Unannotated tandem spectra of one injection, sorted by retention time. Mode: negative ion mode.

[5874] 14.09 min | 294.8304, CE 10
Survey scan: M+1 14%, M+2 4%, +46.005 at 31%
125.9280; 17 / 159.8903; 11 / 178.0133; 16 / 187.8525; 18 / 188.8609; 31 / 206.8677; 16 / 232.8296; 100 / 233.8301; 12 / 234.8278; 15 / 258.7957; 24

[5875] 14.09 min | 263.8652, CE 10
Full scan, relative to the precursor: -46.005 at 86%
131.9320; 50 / 159.8916; 38 / 166.8656; 100 / 203.8258; 76 / 217.8694; 57 / 219.8475; 76 / 245.8686; 69 / 247.8125; 82 / 247.8194; 55 / 248.8262; 81

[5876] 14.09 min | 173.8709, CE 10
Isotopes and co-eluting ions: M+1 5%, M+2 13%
99.9298; 44 / 130.9661; 100

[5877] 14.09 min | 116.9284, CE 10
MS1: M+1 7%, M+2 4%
99.9234; 9 / 99.9274; 9 / 116.9278; 100

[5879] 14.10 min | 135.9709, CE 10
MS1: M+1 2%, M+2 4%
55.9360; 41 / 55.9704; 41 / 74.9587; 20 / 78.0773; 40 / 84.9057; 40 / 112.8654; 24 / 114.0536; 60 / 120.1217; 43 / 135.9704; 95 / 135.9748; 100

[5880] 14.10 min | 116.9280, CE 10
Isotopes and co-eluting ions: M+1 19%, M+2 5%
99.9246; 12 / 101.5234; 12 / 116.9259; 100

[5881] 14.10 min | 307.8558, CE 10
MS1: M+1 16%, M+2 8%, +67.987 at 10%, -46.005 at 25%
129.8761; 16 / 129.8836; 34 / 133.9004; 29 / 173.8716; 100 / 217.8579; 49 / 217.8732; 25 / 244.8865; 14 / 245.9067; 32 / 263.8701; 30 / 265.8269; 25

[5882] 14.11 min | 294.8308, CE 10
122.9718; 12 / 135.9710; 64 / 151.9139; 20 / 163.8396; 10 / 180.8775; 11 / 206.8488; 19 / 232.8289; 100 / 232.8435; 20 / 234.8747; 38

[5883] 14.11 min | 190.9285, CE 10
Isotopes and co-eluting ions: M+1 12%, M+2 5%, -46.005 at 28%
102.9443; 100 / 103.9510; 55 / 127.8698; 60 / 146.9334; 40 / 176.8969; 79

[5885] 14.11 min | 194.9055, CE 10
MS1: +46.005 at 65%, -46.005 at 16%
91.9114; 25 / 150.9151; 100

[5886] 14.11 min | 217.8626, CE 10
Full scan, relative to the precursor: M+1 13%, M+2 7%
127.8635; 18 / 129.8832; 15 / 135.9650; 29 / 135.9720; 100 / 165.8660; 35 / 173.8619; 12 / 200.8495; 24

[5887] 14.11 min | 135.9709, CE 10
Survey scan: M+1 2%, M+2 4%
79.9564; 17 / 92.9241; 30 / 135.9692; 100

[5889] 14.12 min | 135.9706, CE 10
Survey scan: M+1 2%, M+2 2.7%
51.9510; 57 / 56.9388; 57 / 62.9686; 45 / 68.0941; 100 / 97.0656; 77 / 99.0271; 53 / 105.9576; 39 / 105.9742; 30 / 106.1129; 33 / 135.9700; 34

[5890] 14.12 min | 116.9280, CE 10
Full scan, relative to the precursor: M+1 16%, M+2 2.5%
99.9244; 11 / 116.9293; 100

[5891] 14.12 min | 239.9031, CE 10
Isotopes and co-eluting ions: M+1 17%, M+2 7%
76.9697; 41 / 122.8963; 15 / 148.8974; 25 / 149.9092; 11 / 150.9156; 100 / 151.9140; 12 / 194.9077; 24 / 212.9118; 11 / 221.8382; 15 / 225.8742; 30

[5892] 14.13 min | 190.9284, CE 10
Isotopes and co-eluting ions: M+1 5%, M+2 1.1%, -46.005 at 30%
100.9352; 100 / 102.9460; 53 / 132.9051; 32 / 143.8668; 34 / 146.9398; 73

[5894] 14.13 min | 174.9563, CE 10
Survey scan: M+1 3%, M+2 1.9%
92.8410; 45 / 159.8586; 100

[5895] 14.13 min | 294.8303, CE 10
107.9092; 31 / 135.8991; 21 / 135.9684; 36 / 148.8965; 13 / 159.8935; 31 / 161.8895; 19 / 163.8423; 16 / 210.8662; 18 / 232.8344; 22 / 233.8296; 100

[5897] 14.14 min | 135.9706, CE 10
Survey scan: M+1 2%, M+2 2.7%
134.8932; 24 / 135.9716; 100

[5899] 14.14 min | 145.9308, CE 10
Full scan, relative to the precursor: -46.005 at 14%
80.0316; 35 / 84.1210; 100 / 98.9401; 85 / 128.9008; 77

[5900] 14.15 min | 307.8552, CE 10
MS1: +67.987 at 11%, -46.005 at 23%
129.8804; 60 / 173.8718; 85 / 174.8801; 100 / 217.8614; 86 / 217.8658; 57 / 219.8754; 55 / 225.8701; 57 / 263.8109; 52 / 263.8348; 62 / 266.8687; 82

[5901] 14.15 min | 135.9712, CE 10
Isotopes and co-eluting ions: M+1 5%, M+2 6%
92.9918; 63 / 93.0411; 54 / 105.9603; 100

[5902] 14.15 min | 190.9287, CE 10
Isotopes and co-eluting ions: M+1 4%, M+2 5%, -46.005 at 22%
58.9446; 35 / 132.9052; 53 / 146.9380; 35 / 148.8992; 43 / 150.9162; 82 / 164.9040; 100

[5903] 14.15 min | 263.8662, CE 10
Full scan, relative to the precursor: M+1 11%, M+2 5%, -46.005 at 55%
147.8899; 67 / 185.8844; 68 / 198.0480; 50 / 201.8314; 100 / 203.8279; 74 / 245.8857; 91

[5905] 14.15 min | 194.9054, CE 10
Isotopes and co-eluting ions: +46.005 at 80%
107.9024; 25 / 151.9620; 63 / 160.8430; 100 / 178.8890; 27

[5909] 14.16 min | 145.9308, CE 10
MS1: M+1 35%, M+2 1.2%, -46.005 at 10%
75.1480; 100 / 94.1137; 23 / 100.6379; 19 / 104.8101; 48 / 139.9239; 21

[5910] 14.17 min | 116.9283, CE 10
99.9265; 27 / 116.9275; 100

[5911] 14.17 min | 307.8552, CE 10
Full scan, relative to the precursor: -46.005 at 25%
99.9243; 48 / 129.8804; 63 / 131.8825; 38 / 159.8918; 70 / 173.8802; 49 / 201.8421; 57 / 217.8555; 100 / 217.8641; 94 / 225.8701; 42 / 289.8593; 39

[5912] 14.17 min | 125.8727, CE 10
125.8765; 100

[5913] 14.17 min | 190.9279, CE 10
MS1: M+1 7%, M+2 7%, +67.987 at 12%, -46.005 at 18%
102.9460; 100 / 103.3745; 73 / 158.8448; 100

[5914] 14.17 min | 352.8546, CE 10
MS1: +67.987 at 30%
148.9525; 22 / 151.9240; 31 / 204.8571; 24 / 206.8545; 100 / 220.0996; 32 / 230.7887; 18 / 248.8480; 33 / 250.8354; 26 / 280.7948; 25 / 306.8991; 28

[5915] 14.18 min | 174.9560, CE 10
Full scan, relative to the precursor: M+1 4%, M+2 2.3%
86.9800; 100 / 99.9262; 22 / 174.9564; 33

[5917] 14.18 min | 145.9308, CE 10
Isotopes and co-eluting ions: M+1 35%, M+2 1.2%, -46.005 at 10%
102.9497; 100 / 130.9740; 76

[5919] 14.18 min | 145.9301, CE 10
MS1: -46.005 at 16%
57.0329; 100 / 100.9438; 56 / 135.8782; 100

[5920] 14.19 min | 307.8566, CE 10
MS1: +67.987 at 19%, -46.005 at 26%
145.9371; 69 / 147.8777; 40 / 168.8906; 37 / 173.8700; 100 / 191.2454; 35 / 197.0237; 32 / 231.8208; 31 / 243.8849; 55 / 262.8540; 84 / 293.8181; 38

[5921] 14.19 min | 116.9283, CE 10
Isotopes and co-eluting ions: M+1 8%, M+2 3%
99.3952; 22 / 116.9268; 100

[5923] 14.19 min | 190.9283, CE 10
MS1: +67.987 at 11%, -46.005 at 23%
55.0479; 46 / 58.9615; 100 / 132.9083; 83 / 143.8642; 71 / 148.8993; 65

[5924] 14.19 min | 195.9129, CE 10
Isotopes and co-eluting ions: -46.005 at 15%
160.8409; 37 / 160.8526; 100 / 162.8366; 48

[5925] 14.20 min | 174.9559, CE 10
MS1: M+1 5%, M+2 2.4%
155.8655; 100 / 159.8921; 95 / 174.9571; 32

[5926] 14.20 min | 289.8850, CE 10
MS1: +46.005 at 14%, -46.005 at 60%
137.8894; 23 / 148.8997; 71 / 166.8655; 21 / 178.9253; 100 / 207.8593; 26 / 228.8009; 39 / 230.8350; 23 / 257.8195; 19

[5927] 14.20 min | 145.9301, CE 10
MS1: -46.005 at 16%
102.9726; 100 / 132.3854; 74

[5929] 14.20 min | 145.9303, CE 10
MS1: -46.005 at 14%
57.3229; 46 / 67.9380; 26 / 83.2149; 61 / 84.0879; 100 / 100.7632; 23 / 108.3561; 62 / 113.8076; 30 / 114.1853; 17 / 116.2006; 23 / 124.9070; 17

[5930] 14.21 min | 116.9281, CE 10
99.9268; 94 / 100.4068; 59 / 116.9299; 100

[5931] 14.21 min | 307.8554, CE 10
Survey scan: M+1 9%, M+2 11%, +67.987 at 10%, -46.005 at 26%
161.9135; 47 / 173.8703; 56 / 221.8570; 32 / 240.9063; 42 / 243.8807; 100 / 247.8228; 88 / 262.8539; 49 / 263.8606; 37 / 265.8302; 41 / 267.8803; 35

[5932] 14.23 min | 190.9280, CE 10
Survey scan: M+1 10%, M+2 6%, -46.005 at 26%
143.8637; 100

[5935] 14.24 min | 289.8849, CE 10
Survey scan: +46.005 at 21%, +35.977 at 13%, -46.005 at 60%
129.8825; 54 / 226.8769; 40 / 227.8479; 100 / 230.8314; 46 / 243.8888; 58 / 245.8545; 78 / 254.8088; 42 / 271.8720; 50 / 272.8089; 52

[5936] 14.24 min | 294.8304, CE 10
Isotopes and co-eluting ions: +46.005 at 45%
148.8990; 43 / 152.9812; 62 / 158.8066; 42 / 166.8639; 50 / 178.9084; 95 / 205.8310; 58 / 207.8575; 100 / 229.8708; 43 / 250.8358; 43 / 260.7916; 73

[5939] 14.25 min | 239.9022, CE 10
51.0771; 26 / 77.9171; 19 / 132.9012; 22 / 149.9107; 26 / 150.9154; 100 / 150.9211; 36 / 151.9068; 24 / 156.8545; 15 / 170.8367; 14 / 221.8462; 16

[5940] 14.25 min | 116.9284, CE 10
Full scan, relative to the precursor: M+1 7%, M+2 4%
116.9286; 100

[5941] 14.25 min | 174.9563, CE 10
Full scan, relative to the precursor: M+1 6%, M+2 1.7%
90.9967; 86 / 116.9282; 100

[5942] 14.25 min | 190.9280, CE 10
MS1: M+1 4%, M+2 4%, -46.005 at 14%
146.9375; 100 / 161.9087; 98

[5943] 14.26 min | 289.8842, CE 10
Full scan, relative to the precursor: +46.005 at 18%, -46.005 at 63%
134.8995; 100 / 158.9792; 41 / 209.8674; 85 / 227.9081; 78 / 272.8781; 30

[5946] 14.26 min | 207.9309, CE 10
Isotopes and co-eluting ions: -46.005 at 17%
101.9392; 54 / 101.9436; 100 / 145.9317; 25 / 162.8391; 31 / 177.1642; 47

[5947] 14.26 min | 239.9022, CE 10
131.8999; 44 / 132.9065; 42 / 147.8914; 70 / 149.9074; 54 / 150.9145; 100 / 150.9221; 30 / 151.9231; 19 / 174.0645; 26 / 194.9059; 15 / 224.8583; 15

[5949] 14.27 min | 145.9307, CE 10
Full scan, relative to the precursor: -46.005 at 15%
80.0638; 65 / 99.9242; 67 / 140.0317; 100

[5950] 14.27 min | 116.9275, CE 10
116.9265; 100

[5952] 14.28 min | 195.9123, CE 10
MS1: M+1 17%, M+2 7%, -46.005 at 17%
88.2145; 47 / 150.9177; 73 / 151.9283; 100

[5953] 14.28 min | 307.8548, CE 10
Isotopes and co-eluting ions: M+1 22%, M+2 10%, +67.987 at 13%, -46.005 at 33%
136.9350; 39 / 146.9369; 28 / 217.8581; 31 / 217.8666; 35 / 225.8688; 48 / 231.2400; 100 / 243.8797; 42 / 243.8875; 32 / 265.8266; 48 / 265.8336; 29

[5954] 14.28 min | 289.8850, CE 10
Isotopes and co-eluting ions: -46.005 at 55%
91.9280; 32 / 151.8979; 22 / 166.8611; 19 / 207.0135; 100 / 209.8537; 36 / 226.8742; 55 / 226.8783; 27 / 245.8580; 23 / 245.8682; 23 / 247.9499; 15

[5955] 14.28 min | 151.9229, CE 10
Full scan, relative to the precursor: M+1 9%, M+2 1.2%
133.9028; 100

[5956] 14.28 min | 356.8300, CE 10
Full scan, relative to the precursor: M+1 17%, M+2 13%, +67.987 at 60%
167.9134; 21 / 225.8676; 21 / 235.2888; 54 / 240.8589; 25 / 247.8914; 21 / 250.8369; 54 / 251.8366; 21 / 267.8424; 100 / 291.8797; 19 / 313.8232; 20

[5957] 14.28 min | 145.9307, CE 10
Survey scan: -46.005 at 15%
131.8955; 100

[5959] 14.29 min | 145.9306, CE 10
52.6173; 56 / 53.2174; 60 / 82.5020; 36 / 99.1989; 56 / 109.3254; 50 / 114.7066; 32 / 115.3303; 47 / 133.6072; 100 / 138.4419; 52 / 144.1194; 33

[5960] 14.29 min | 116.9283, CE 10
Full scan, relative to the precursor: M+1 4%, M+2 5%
99.9260; 51 / 100.9267; 22 / 101.9282; 8 / 116.9292; 100

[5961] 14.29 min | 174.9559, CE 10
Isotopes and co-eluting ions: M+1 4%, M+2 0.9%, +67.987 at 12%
86.9725; 100 / 99.9263; 94

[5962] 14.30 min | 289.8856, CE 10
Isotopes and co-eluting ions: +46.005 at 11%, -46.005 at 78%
146.9026; 29 / 184.9488; 100 / 207.8591; 47 / 208.8655; 53 / 221.8995; 49 / 225.8693; 60 / 226.8666; 64 / 228.8819; 49

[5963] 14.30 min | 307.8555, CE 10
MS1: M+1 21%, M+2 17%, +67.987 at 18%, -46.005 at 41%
129.8785; 62 / 146.9633; 100 / 166.9178; 62 / 173.8710; 90 / 177.8854; 54 / 177.9011; 35 / 207.8551; 32 / 217.8584; 96 / 217.8730; 59 / 265.8282; 56

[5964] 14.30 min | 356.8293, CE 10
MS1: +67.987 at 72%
166.9129; 47 / 170.8646; 74 / 206.8434; 49 / 208.8453; 44 / 222.8410; 45 / 250.8358; 60 / 295.8291; 100 / 303.8466; 44 / 305.7888; 47 / 311.8339; 51

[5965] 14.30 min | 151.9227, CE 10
147.8914; 57 / 149.9096; 100

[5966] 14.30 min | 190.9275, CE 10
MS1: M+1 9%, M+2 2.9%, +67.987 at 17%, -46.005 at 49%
103.9520; 100 / 146.9369; 27 / 147.8914; 29

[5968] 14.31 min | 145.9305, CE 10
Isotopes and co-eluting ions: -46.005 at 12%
74.1131; 39 / 83.2201; 100 / 105.5012; 34 / 116.9799; 21 / 118.9735; 26

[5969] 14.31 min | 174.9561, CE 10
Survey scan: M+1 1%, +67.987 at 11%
118.9387; 100

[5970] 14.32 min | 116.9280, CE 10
99.9260; 100 / 100.9238; 21 / 116.9276; 89

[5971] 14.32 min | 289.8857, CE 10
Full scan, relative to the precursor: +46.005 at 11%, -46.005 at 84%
127.9613; 46 / 157.0191; 52 / 158.9791; 59 / 159.8872; 58 / 201.8859; 32 / 208.8661; 100 / 227.8817; 45 / 227.8883; 52 / 243.8782; 93 / 271.8733; 28

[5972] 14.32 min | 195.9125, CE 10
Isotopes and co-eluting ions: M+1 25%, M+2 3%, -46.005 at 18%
133.9025; 27 / 149.9066; 100

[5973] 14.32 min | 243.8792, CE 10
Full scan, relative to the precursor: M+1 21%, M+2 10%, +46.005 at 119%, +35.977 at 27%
61.9860; 62 / 101.9393; 25 / 144.9220; 100 / 200.8775; 32 / 208.8678; 47

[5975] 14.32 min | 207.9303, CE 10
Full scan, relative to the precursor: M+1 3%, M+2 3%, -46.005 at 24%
73.9465; 100 / 75.9414; 47 / 101.9392; 93 / 145.9375; 35

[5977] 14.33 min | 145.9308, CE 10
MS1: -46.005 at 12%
55.2027; 39 / 61.4557; 35 / 65.7461; 100 / 67.4228; 39 / 86.4678; 39 / 90.1238; 70 / 94.8070; 84 / 120.6551; 47 / 136.3230; 25

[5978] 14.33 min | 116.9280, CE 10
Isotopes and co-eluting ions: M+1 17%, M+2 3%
99.9361; 45 / 100.9747; 38 / 116.9302; 100

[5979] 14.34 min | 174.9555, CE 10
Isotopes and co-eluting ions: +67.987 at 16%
129.2410; 100 / 147.0177; 67

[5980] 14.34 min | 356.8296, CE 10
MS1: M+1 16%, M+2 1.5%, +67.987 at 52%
203.8999; 30 / 205.8216; 80 / 206.8455; 51 / 206.8557; 82 / 229.7412; 30 / 244.8851; 34 / 245.8751; 100 / 246.8640; 70 / 253.8097; 49 / 313.8856; 55

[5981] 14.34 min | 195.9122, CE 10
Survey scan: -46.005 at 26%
54.3703; 50 / 107.9082; 100 / 133.9007; 66 / 161.9205; 62

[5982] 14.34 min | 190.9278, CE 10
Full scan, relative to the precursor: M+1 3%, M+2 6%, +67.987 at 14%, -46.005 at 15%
150.9143; 100

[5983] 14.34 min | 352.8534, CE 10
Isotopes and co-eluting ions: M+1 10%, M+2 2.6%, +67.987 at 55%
172.8723; 46 / 174.8759; 50 / 204.8580; 80 / 222.8416; 86 / 243.8776; 48 / 250.8420; 86 / 266.8398; 100 / 276.7790; 56 / 294.8453; 52 / 319.7684; 82

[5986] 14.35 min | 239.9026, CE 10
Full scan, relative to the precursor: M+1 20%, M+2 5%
131.8923; 65 / 137.9934; 33 / 149.9079; 72 / 150.9144; 100 / 151.9204; 35 / 203.8239; 27 / 203.8310; 34 / 212.2142; 49

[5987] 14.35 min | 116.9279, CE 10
99.9245; 30 / 100.0129; 100 / 116.9250; 75

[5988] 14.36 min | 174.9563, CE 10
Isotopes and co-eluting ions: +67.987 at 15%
144.1543; 32 / 156.9063; 34 / 174.9584; 100

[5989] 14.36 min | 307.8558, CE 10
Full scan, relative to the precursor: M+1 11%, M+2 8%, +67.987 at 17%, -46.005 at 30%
75.9442; 60 / 129.8785; 95 / 174.9595; 91 / 195.8837; 82 / 209.8556; 100 / 217.8602; 90 / 225.8692; 83 / 226.8760; 70 / 243.8774; 98 / 289.8814; 73

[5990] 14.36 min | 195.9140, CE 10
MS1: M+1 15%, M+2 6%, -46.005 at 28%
114.9534; 100 / 132.9003; 79

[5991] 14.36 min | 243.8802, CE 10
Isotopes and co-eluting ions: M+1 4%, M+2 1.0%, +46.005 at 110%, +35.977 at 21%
116.9280; 100 / 119.0704; 21 / 174.9539; 69 / 200.8795; 63 / 229.7931; 48 / 243.8795; 25

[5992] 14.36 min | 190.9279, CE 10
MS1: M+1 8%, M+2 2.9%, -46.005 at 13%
147.9161; 100 / 155.8618; 50

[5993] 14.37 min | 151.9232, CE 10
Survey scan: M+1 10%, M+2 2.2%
136.9213; 100

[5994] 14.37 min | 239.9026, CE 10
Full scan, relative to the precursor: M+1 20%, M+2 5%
132.9029; 70 / 148.9182; 33 / 149.9063; 50 / 150.9159; 100 / 151.9108; 41 / 161.8918; 23 / 164.9155; 33 / 189.0813; 32 / 196.9317; 20

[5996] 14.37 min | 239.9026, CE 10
107.8705; 73 / 139.8322; 33 / 148.8990; 74 / 150.9118; 47 / 150.9171; 54 / 153.9347; 36 / 181.8000; 46 / 216.2141; 48 / 222.8491; 100 / 222.8607; 39

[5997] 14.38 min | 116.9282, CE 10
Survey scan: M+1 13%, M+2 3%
99.9274; 72 / 116.9273; 100

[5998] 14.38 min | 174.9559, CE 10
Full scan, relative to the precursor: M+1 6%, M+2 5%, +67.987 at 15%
130.9634; 100 / 159.8917; 45

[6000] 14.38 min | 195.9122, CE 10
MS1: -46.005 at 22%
150.9133; 100

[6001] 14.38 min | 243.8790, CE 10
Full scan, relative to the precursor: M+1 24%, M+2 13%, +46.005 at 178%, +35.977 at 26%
117.9327; 52 / 130.9669; 51 / 134.9089; 100 / 156.8913; 39 / 203.0170; 44 / 209.8702; 51 / 216.0904; 31 / 225.8698; 48 / 227.8555; 34

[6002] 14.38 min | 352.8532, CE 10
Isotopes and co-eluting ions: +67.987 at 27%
150.9231; 90 / 166.9081; 43 / 174.9554; 45 / 177.9476; 67 / 218.8646; 38 / 231.9136; 100 / 233.8420; 48 / 250.8407; 57 / 289.8003; 60 / 334.7671; 55

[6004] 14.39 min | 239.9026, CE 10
105.0290; 14 / 132.9028; 11 / 132.9077; 3 / 148.8995; 12 / 149.9070; 7 / 150.9144; 100 / 151.9238; 8 / 194.9059; 8 / 207.8596; 14 / 221.8363; 13

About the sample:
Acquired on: Waters SYNAPT G2-S
